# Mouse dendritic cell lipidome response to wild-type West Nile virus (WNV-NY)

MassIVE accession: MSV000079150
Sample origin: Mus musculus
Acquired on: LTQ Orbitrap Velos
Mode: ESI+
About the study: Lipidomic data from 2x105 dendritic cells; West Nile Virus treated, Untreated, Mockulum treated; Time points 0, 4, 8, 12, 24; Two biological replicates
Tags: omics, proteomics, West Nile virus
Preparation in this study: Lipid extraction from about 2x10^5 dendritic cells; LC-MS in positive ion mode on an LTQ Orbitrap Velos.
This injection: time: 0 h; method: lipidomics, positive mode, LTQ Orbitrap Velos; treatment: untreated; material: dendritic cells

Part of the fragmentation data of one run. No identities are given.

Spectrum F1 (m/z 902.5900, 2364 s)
<pre>
311.2959; 100
399.2844; 4
443.2794; 9
549.9796; 6
603.6003; 31
604.6219; 3
608.7244; 2
621.4815; 5
631.6964; 2
700.7958; 2
768.6089; 3
857.6600; 15
867.9813; 2
872.1204; 2
884.8462; 11
885.8087; 9
</pre>

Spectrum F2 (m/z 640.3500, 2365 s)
<pre>
133.0873; 7
165.0329; 14
331.1330; 21
332.1368; 19
338.0287; 8
353.1892; 13
354.1940; 25
355.1972; 18
370.1890; 7
377.0952; 7
387.1983; 7
388.1992; 11
394.0929; 11
395.0966; 21
396.0986; 10
433.1557; 16
434.1603; 17
471.1359; 5
527.1867; 17
528.1912; 28
583.2450; 23
584.2544; 100
</pre>

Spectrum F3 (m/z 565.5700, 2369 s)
<pre>
215.1587; 4
241.2149; 5
271.1794; 7
279.1691; 6
282.2486; 39
284.3055; 30
335.1679; 14
377.1048; 2
453.2226; 7
509.2217; 100
510.0590; 5
</pre>

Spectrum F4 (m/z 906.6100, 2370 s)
<pre>
317.3645; 11
319.8903; 17
371.2083; 9
498.3753; 15
539.5089; 15
622.6036; 20
623.6602; 100
624.6947; 14
625.9027; 15
635.8416; 24
648.7435; 8
702.6425; 9
710.4727; 13
730.6019; 15
781.1630; 8
821.3767; 12
844.4680; 8
850.6721; 22
873.2548; 9
886.1309; 14
888.2480; 11
889.9882; 14
</pre>

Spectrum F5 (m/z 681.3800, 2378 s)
<pre>
221.2009; 9
265.1578; 6
311.3276; 8
339.7404; 5
353.2696; 7
355.8465; 8
377.7969; 8
397.3112; 14
398.3119; 18
399.9227; 5
524.9830; 6
546.9814; 28
620.0663; 9
621.4637; 11
622.3798; 93
628.9610; 13
636.4805; 6
650.9854; 6
652.4183; 7
663.6259; 8
664.7022; 6
673.0828; 100
</pre>

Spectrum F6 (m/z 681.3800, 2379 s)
<pre>
194.9210; 5
251.7204; 7
310.2513; 6
324.1945; 5
333.7691; 6
341.3043; 9
353.1609; 6
355.8586; 16
397.2178; 18
398.1631; 19
425.3241; 6
474.3903; 5
475.5728; 5
487.9461; 8
546.9288; 26
621.4457; 15
622.3506; 87
628.9793; 14
649.5203; 5
663.4149; 9
664.5761; 14
672.9788; 100
</pre>

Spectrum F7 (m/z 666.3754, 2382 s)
<pre>
215.1451; 3
223.0541; 3
271.2086; 7
279.1171; 9
335.1803; 11
433.1576; 5
453.1279; 7
509.1902; 40
565.2537; 16
621.3164; 100
</pre>

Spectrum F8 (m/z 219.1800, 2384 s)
<pre>
95.0503; 4
105.0460; 4
141.0020; 17
203.1453; 7
219.1767; 100
</pre>

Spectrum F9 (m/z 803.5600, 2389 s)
<pre>
204.1854; 6
219.1821; 100
220.1642; 82
221.1894; 23
233.1788; 5
270.7126; 4
291.3509; 4
377.1918; 3
407.3076; 6
465.4154; 3
502.9911; 3
561.2698; 5
562.3974; 4
618.6917; 3
706.1865; 3
709.2512; 4
728.9774; 3
730.4532; 14
785.0116; 7
785.9124; 20
786.5773; 41
787.6887; 5
</pre>

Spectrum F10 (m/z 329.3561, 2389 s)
<pre>
98.9852; 100
101.1043; 2
116.9688; 6
151.1122; 3
174.9942; 10
176.9913; 4
195.0379; 26
197.9615; 3
205.1601; 3
265.1997; 3
268.2666; 17
268.9518; 5
302.2786; 3
302.7659; 3
</pre>

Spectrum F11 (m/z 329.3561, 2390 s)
<pre>
99.0404; 4
135.1421; 3
137.0775; 3
175.0389; 13
177.0338; 9
195.0665; 2
197.1875; 3
219.1045; 5
235.2656; 2
250.9847; 55
251.8574; 4
253.0365; 100
255.2416; 5
273.3075; 6
283.0435; 2
290.7030; 2
293.1031; 5
310.3130; 3
311.2343; 32
312.3014; 10
</pre>

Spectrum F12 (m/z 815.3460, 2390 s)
<pre>
116.9692; 44
125.0014; 4
135.8704; 3
184.0751; 100
185.0790; 7
195.0379; 85
219.1778; 5
225.9359; 4
236.1464; 3
283.1072; 4
300.9669; 3
303.3327; 3
311.2936; 5
388.7959; 3
441.1034; 4
604.9711; 4
690.3123; 4
708.7418; 4
724.1357; 3
</pre>

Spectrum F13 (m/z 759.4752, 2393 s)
<pre>
184.0563; 100
185.0637; 12
217.2377; 8
219.1981; 28
281.0569; 17
282.0599; 16
356.2191; 10
430.1459; 10
468.3599; 34
503.2597; 11
504.1945; 13
524.3784; 98
574.2917; 9
628.4888; 9
630.3720; 75
640.4988; 17
647.4355; 11
686.3671; 29
703.5710; 23
729.4038; 7
742.2603; 21
742.8840; 15
</pre>

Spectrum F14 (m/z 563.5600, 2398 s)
<pre>
267.3055; 8
280.3228; 42
295.2356; 7
299.3146; 8
313.3736; 19
325.3058; 16
334.3516; 9
393.7430; 6
435.4516; 9
451.3525; 9
452.4292; 7
475.1716; 13
491.6566; 37
506.3280; 8
507.2701; 15
517.4930; 7
520.3188; 19
527.7567; 8
531.4447; 6
545.5549; 50
546.5668; 100
547.5060; 7
</pre>

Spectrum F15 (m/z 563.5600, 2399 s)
<pre>
263.1579; 12
279.2731; 14
280.2929; 41
281.2575; 25
282.3044; 46
307.3642; 20
313.3607; 25
327.3387; 21
339.3683; 14
434.3198; 15
475.2600; 23
491.4826; 43
503.5302; 17
506.0398; 19
507.3328; 42
518.9624; 15
528.5506; 23
531.2676; 20
535.4900; 17
545.6371; 100
546.4400; 53
555.1847; 16
</pre>

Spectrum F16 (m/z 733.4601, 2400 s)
<pre>
135.0818; 3
184.0752; 100
185.0787; 12
191.1450; 11
</pre>

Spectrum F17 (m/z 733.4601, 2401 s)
<pre>
184.0592; 72
185.0793; 13
447.4691; 2
450.4336; 5
482.4597; 5
510.4148; 2
591.7751; 3
592.6190; 8
601.6915; 2
603.1427; 6
604.3998; 100
612.6797; 2
621.4426; 2
642.7637; 4
660.4103; 22
677.5210; 7
697.3207; 4
698.4680; 52
699.3563; 2
714.5487; 5
715.4662; 8
716.5276; 34
</pre>

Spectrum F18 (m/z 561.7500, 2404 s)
<pre>
234.1462; 3
280.2448; 17
281.2242; 3
299.3313; 3
325.4006; 3
334.2332; 28
418.5055; 7
420.0775; 3
432.4337; 7
459.3137; 4
466.4227; 3
489.4800; 4
500.8418; 4
505.2318; 12
506.3099; 21
509.5796; 5
526.5539; 28
527.4836; 6
534.2095; 3
543.4572; 24
544.5842; 100
545.4744; 7
</pre>

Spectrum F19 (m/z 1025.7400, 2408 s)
<pre>
378.0266; 29
474.3262; 31
571.4463; 31
595.3452; 45
632.4374; 45
651.3705; 30
654.4348; 29
678.5015; 30
687.7124; 30
708.1254; 30
741.7023; 29
742.5751; 46
779.6653; 27
823.7067; 28
826.1554; 31
877.5837; 43
941.1361; 26
945.9071; 27
961.4512; 61
979.8938; 33
1007.5929; 100
1008.7443; 55
</pre>

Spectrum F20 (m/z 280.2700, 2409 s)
<pre>
95.0865; 7
97.1023; 4
109.1023; 8
114.0926; 4
123.1181; 7
128.1083; 5
135.1182; 4
137.1338; 4
142.1242; 4
147.1184; 4
149.1338; 6
151.1495; 5
161.1343; 4
163.1499; 3
165.1655; 4
170.1560; 3
175.1497; 3
184.1712; 4
221.2286; 4
245.2289; 37
263.2397; 48
280.2665; 100
</pre>

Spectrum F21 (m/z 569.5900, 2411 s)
<pre>
284.2675; 57
285.2740; 100
286.2749; 59
</pre>

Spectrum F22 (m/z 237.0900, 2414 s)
<pre>
116.9692; 100
134.9799; 11
152.9906; 3
195.0381; 46
</pre>

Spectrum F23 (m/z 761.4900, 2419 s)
<pre>
184.0109; 84
185.0566; 13
203.0952; 4
219.1219; 100
220.1580; 3
464.2449; 4
469.3518; 3
519.7957; 4
520.4384; 3
525.3198; 4
526.3417; 4
565.5801; 3
576.2480; 7
620.5388; 5
631.5989; 4
632.4601; 8
687.8297; 5
688.5016; 9
698.5734; 3
702.2822; 4
743.7531; 6
744.5050; 9
</pre>

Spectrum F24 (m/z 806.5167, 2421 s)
<pre>
152.0081; 4
184.0751; 11
219.1763; 4
241.1584; 3
370.1774; 18
535.4719; 1
588.3465; 14
806.5150; 100
</pre>

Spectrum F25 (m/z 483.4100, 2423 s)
<pre>
95.0866; 11
97.1024; 5
109.1023; 10
121.1025; 5
123.1181; 8
135.1184; 5
137.1337; 8
149.1340; 9
163.1497; 7
191.1814; 11
193.1970; 6
273.1875; 7
275.2768; 6
293.2870; 11
303.2711; 7
321.2822; 21
339.2925; 14
357.3037; 61
393.3399; 13
411.3509; 25
447.3677; 6
465.3771; 100
</pre>

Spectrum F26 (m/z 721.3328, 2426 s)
<pre>
313.1813; 3
369.1570; 11
471.2874; 3
515.1885; 33
592.3756; 5
609.2463; 16
633.4858; 5
665.3177; 100
666.0323; 4
689.3800; 4
703.6158; 2
</pre>

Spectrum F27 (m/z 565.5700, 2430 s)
<pre>
215.2028; 5
241.1689; 4
271.2017; 7
279.2499; 3
281.1878; 3
282.2968; 79
284.3181; 50
335.2162; 17
377.1566; 3
453.2051; 8
509.2531; 100
510.2338; 3
547.5809; 2
</pre>

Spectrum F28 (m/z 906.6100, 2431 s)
<pre>
370.1907; 12
438.1339; 15
483.4794; 7
545.5423; 8
621.5320; 12
622.5220; 19
623.5879; 100
632.5865; 8
661.6799; 12
670.4487; 10
682.4852; 6
700.3551; 11
712.9224; 14
833.6973; 8
847.8379; 7
861.5540; 10
862.2946; 10
865.4479; 7
874.8481; 10
876.5310; 7
888.6696; 22
889.7189; 23
</pre>

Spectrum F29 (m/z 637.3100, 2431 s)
<pre>
393.0905; 6
525.1854; 19
581.2490; 100
637.3116; 82
</pre>

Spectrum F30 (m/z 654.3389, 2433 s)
<pre>
99.0276; 8
115.0765; 5
119.0853; 4
133.0874; 4
148.0622; 4
149.8812; 4
183.0935; 4
184.0741; 5
231.7913; 4
311.2973; 64
409.0692; 10
410.0695; 12
413.0445; 4
423.0681; 4
498.4730; 4
541.1629; 10
542.1663; 44
542.6232; 4
581.2419; 5
597.2206; 8
598.2283; 100
635.8904; 4
</pre>

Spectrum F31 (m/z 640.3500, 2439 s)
<pre>
118.0745; 3
149.1417; 3
198.8579; 4
261.7416; 3
269.0180; 3
301.3246; 4
317.8795; 3
331.1317; 4
332.1375; 5
377.0943; 4
387.1940; 9
388.2020; 8
433.1545; 12
434.1597; 20
434.8008; 3
438.3546; 3
527.1873; 7
528.1927; 9
583.2542; 20
584.2570; 100
601.2538; 3
629.3139; 4
</pre>

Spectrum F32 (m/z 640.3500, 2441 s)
<pre>
311.3107; 2
387.2601; 3
388.2145; 5
411.8176; 2
433.2693; 12
434.2791; 20
505.5140; 3
528.4462; 4
542.4703; 3
558.3435; 3
577.5880; 4
582.3441; 4
583.3154; 34
584.3223; 100
585.2244; 8
587.6075; 2
621.8833; 2
622.5055; 13
623.4792; 44
625.8963; 2
</pre>

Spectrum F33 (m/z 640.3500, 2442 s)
<pre>
387.1876; 3
388.3129; 4
431.4927; 2
433.1760; 15
434.1963; 18
482.1540; 2
507.7502; 4
528.3438; 5
555.3557; 3
569.4657; 3
580.1760; 4
582.3352; 2
583.2896; 28
584.3086; 100
585.3666; 9
605.5530; 3
622.3484; 13
623.4685; 48
631.4549; 3
</pre>

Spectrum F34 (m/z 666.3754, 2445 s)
<pre>
215.1453; 3
223.0539; 4
271.2084; 7
279.1172; 9
335.1804; 11
433.1578; 4
453.1271; 7
509.1903; 37
565.2537; 15
621.3165; 100
</pre>

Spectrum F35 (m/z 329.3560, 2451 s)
<pre>
96.0441; 2
98.9853; 100
99.0275; 34
114.9238; 2
114.9286; 3
116.9691; 9
174.1930; 3
174.9912; 4
175.0169; 5
176.1558; 3
195.0383; 16
247.0508; 3
247.0868; 3
268.2666; 20
282.2359; 3
</pre>

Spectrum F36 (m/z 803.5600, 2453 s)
<pre>
203.0793; 9
204.1435; 6
219.1158; 90
220.1331; 100
221.2102; 15
233.1468; 7
262.2362; 6
269.9634; 8
291.2153; 6
329.2853; 9
407.3869; 8
482.3240; 6
531.9506; 11
560.4227; 9
561.4136; 8
706.6708; 6
729.9080; 8
730.7017; 12
785.2118; 18
786.4900; 76
787.5848; 6
788.4281; 7
</pre>

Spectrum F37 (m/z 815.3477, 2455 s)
<pre>
116.9693; 8
117.0556; 23
133.0876; 5
161.0818; 2
184.0751; 26
185.0787; 2
195.0378; 30
311.2972; 100
312.3008; 24
</pre>

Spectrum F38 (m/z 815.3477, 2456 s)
<pre>
184.1666; 4
195.0359; 100
195.9172; 3
219.2179; 5
311.3237; 100
312.3383; 22
355.4280; 2
443.5186; 4
531.3603; 3
559.5299; 4
600.6063; 2
629.8774; 3
630.5870; 2
686.4764; 4
703.5354; 2
743.6210; 3
769.5941; 6
770.5996; 3
797.0353; 8
797.7565; 8
798.6129; 4
</pre>

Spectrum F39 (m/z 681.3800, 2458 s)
<pre>
195.1814; 14
311.3452; 100
312.1331; 6
371.4449; 7
398.3689; 16
399.2984; 6
423.4364; 10
443.4783; 14
481.4917; 7
505.4803; 6
553.3257; 13
593.6188; 4
618.7297; 4
621.4843; 28
622.4891; 76
623.4650; 10
636.3139; 18
637.4099; 14
663.5523; 22
664.4593; 8
672.5179; 6
673.1501; 10
</pre>

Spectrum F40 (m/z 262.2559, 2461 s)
<pre>
81.0334; 17
133.0704; 20
164.1742; 37
179.0751; 36
212.2616; 41
216.0357; 13
217.1035; 26
244.2287; 100
245.2012; 79
</pre>

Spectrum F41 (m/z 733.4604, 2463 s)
<pre>
184.0130; 100
185.0274; 11
494.3745; 5
505.3855; 4
521.4377; 6
576.4390; 9
586.7899; 5
592.9500; 8
604.2896; 21
620.3470; 4
637.2893; 5
660.4425; 16
661.4709; 6
675.4563; 9
676.3059; 4
677.0667; 4
677.7094; 7
688.5389; 4
690.8136; 5
698.6129; 28
715.7833; 38
716.6685; 44
</pre>

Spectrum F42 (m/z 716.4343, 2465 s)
<pre>
191.1615; 7
207.0649; 45
207.7818; 4
284.9929; 10
398.2171; 4
410.1798; 100
415.8661; 4
426.3192; 3
433.1972; 5
466.3623; 4
508.3353; 11
547.1611; 4
548.2993; 39
575.6823; 17
604.3227; 24
653.5658; 4
659.3899; 10
660.4633; 56
681.0526; 4
697.9265; 7
698.9137; 8
699.8003; 4
</pre>

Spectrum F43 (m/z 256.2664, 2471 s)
<pre>
102.1389; 22
116.1116; 15
130.1001; 9
138.1750; 7
142.1283; 11
142.9202; 10
173.1001; 13
182.1504; 16
197.7797; 12
200.2392; 6
210.2551; 10
212.1361; 4
214.2124; 14
221.1021; 7
228.2460; 55
238.2238; 100
</pre>

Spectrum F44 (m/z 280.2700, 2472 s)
<pre>
95.0865; 5
109.1023; 5
114.0925; 3
121.1024; 3
123.1181; 4
128.1083; 4
135.1181; 3
137.1338; 3
142.1240; 3
149.1340; 4
151.1497; 3
156.1398; 3
161.1342; 2
163.1498; 3
165.1655; 5
170.1557; 3
179.1812; 3
184.1715; 3
198.1872; 2
245.2290; 27
263.2396; 45
280.2664; 100
</pre>

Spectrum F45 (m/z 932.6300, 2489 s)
<pre>
539.4725; 18
559.6600; 25
593.2663; 87
614.3652; 27
621.4316; 17
622.1227; 19
623.5867; 23
650.4935; 29
653.5144; 48
659.6372; 16
669.0673; 51
734.6111; 23
789.7219; 28
828.0837; 21
843.3627; 31
847.6144; 40
855.4890; 37
858.7479; 17
879.5930; 16
914.8439; 63
915.5785; 100
923.7805; 30
</pre>

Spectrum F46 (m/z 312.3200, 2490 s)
<pre>
213.1607; 2
242.2389; 3
256.2538; 3
275.3388; 5
276.2730; 7
277.2669; 53
294.2495; 14
295.2662; 100
</pre>

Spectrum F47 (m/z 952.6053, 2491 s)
<pre>
234.1767; 26
300.1478; 54
335.3337; 21
560.3409; 23
568.2424; 31
642.0984; 23
643.2151; 58
661.7122; 41
662.4641; 34
718.6810; 20
806.7001; 45
810.4352; 42
812.6935; 37
822.5391; 30
851.3533; 24
884.6429; 47
892.4066; 100
893.4673; 23
908.6125; 42
920.6189; 30
934.8287; 99
935.6117; 51
</pre>

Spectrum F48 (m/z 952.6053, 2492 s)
<pre>
291.1329; 33
380.3955; 81
467.4078; 48
500.8831; 54
569.5536; 100
578.2785; 32
643.3337; 65
669.3222; 25
795.5569; 43
830.0858; 67
846.6469; 57
851.7186; 91
896.5623; 72
909.4170; 89
916.5421; 20
925.7428; 39
934.5398; 40
935.6489; 60
</pre>

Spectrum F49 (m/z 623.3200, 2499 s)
<pre>
147.1183; 4
148.1217; 3
189.1654; 2
190.1690; 1
223.0542; 1
239.0490; 1
245.0000; 4
246.0038; 1
279.1172; 1
295.1129; 2
296.1159; 2
321.0315; 1
322.0347; 1
352.1813; 1
377.0952; 3
378.0988; 4
379.1003; 1
433.1587; 17
434.1618; 31
435.1644; 12
566.2571; 1
623.3237; 100
</pre>

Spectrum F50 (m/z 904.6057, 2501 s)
<pre>
221.1544; 13
311.2382; 9
312.3803; 13
383.7631; 9
452.4061; 10
544.6165; 15
552.4539; 11
568.7233; 10
577.8580; 19
604.7773; 41
605.7291; 18
746.7061; 12
782.4788; 12
785.3127; 8
789.5988; 14
798.7426; 17
846.5895; 15
849.4249; 15
859.5145; 11
878.5315; 9
887.7319; 100
896.1689; 12
</pre>

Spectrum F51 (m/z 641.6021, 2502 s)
<pre>
267.3259; 32
396.2031; 16
434.3154; 13
452.3372; 40
456.0766; 25
463.2913; 9
467.7143; 16
514.3511; 17
529.4958; 9
543.2293; 15
558.4132; 9
578.5616; 15
583.3036; 12
584.3453; 27
585.3771; 100
586.4183; 53
596.7764; 15
599.3671; 20
619.0126; 12
623.4432; 26
624.4138; 66
625.4535; 12
</pre>

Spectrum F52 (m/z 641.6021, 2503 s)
<pre>
267.3360; 30
332.2829; 24
422.5026; 10
431.9933; 12
434.2639; 11
435.1840; 24
452.3192; 37
456.3789; 13
518.4183; 12
525.0165; 13
529.2328; 11
557.0151; 11
567.3850; 11
581.7275; 15
583.7970; 16
584.5153; 15
585.4302; 73
586.3970; 58
605.6021; 11
623.5028; 68
624.5101; 100
625.5499; 20
</pre>

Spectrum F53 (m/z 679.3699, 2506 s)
<pre>
184.0062; 85
219.2540; 46
321.3231; 52
473.1969; 67
479.4435; 41
490.4344; 44
507.5130; 31
515.4018; 84
533.4159; 29
590.0285; 96
608.4803; 49
619.4767; 19
623.4537; 100
628.5482; 73
647.5746; 23
661.3297; 39
662.4966; 30
</pre>

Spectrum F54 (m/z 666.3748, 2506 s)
<pre>
215.1448; 3
223.0541; 4
271.2085; 7
279.1171; 9
335.1804; 11
433.1583; 5
453.1275; 7
509.1902; 39
565.2534; 16
621.3165; 100
</pre>

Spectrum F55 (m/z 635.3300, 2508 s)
<pre>
159.0821; 6
163.1133; 62
189.0330; 4
193.0433; 4
213.1661; 5
215.1452; 19
219.1764; 100
223.0541; 15
241.1974; 11
243.1770; 5
271.2083; 34
279.1171; 35
297.1278; 7
305.0366; 6
335.1804; 19
361.1001; 33
411.0805; 6
417.1624; 5
467.1430; 64
523.2061; 98
579.2695; 43
635.3324; 6
</pre>

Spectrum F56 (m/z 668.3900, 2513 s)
<pre>
311.2961; 3
335.1801; 3
336.1839; 4
337.1860; 3
510.1939; 11
511.1963; 15
566.2574; 5
567.2593; 17
612.2988; 3
622.3200; 13
623.3231; 100
</pre>

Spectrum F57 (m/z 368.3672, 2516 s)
<pre>
95.0867; 23
96.0900; 21
97.1017; 18
109.1022; 38
123.1175; 27
147.1181; 23
151.1482; 14
170.0126; 18
172.0083; 21
181.0276; 97
222.8149; 15
256.2661; 35
327.0811; 100
354.0196; 16
357.9517; 16
362.1815; 18
</pre>

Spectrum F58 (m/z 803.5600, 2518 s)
<pre>
203.2204; 5
204.2109; 4
219.1600; 100
220.2308; 70
221.1618; 23
311.3792; 4
561.5822; 9
597.5270; 9
598.5690; 4
618.6050; 3
730.0220; 7
730.6390; 12
738.0667; 5
743.7561; 3
745.5731; 5
746.3691; 4
747.5139; 15
764.2056; 3
767.3684; 3
784.4766; 5
785.3257; 10
786.5375; 49
</pre>

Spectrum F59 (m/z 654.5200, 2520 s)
<pre>
311.2873; 31
597.3328; 2
598.2918; 13
599.2986; 8
637.4837; 100
638.3934; 3
</pre>

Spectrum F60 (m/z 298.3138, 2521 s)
<pre>
83.1167; 2
164.9720; 4
167.8947; 3
179.0774; 2
183.1358; 3
197.2265; 3
225.2461; 3
242.1744; 3
243.2978; 6
245.3036; 8
252.2662; 9
254.1971; 2
269.1220; 2
280.2701; 48
281.2594; 100
283.2949; 3
</pre>

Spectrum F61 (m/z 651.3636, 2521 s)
<pre>
165.0328; 13
241.0646; 6
243.1169; 3
253.1017; 2
297.1281; 8
353.1909; 87
539.2379; 17
595.3011; 95
651.3638; 100
</pre>

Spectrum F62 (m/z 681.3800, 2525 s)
<pre>
195.0917; 7
310.2422; 5
311.2807; 4
372.1806; 19
399.8688; 8
400.7352; 7
491.4656; 5
566.3954; 4
569.3596; 4
604.5432; 5
611.8065; 3
621.4667; 10
622.3950; 86
625.3564; 5
635.4590; 10
636.5026; 100
639.4774; 4
646.5428; 5
652.3660; 4
656.9908; 5
663.6280; 8
664.4917; 6
</pre>

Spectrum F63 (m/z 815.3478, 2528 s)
<pre>
116.9692; 36
117.0560; 15
184.0752; 26
185.0776; 3
188.8278; 2
195.0381; 100
311.2975; 31
312.3003; 7
522.1788; 2
639.8009; 2
700.1932; 2
703.9905; 2
717.0599; 2
791.2552; 3
</pre>
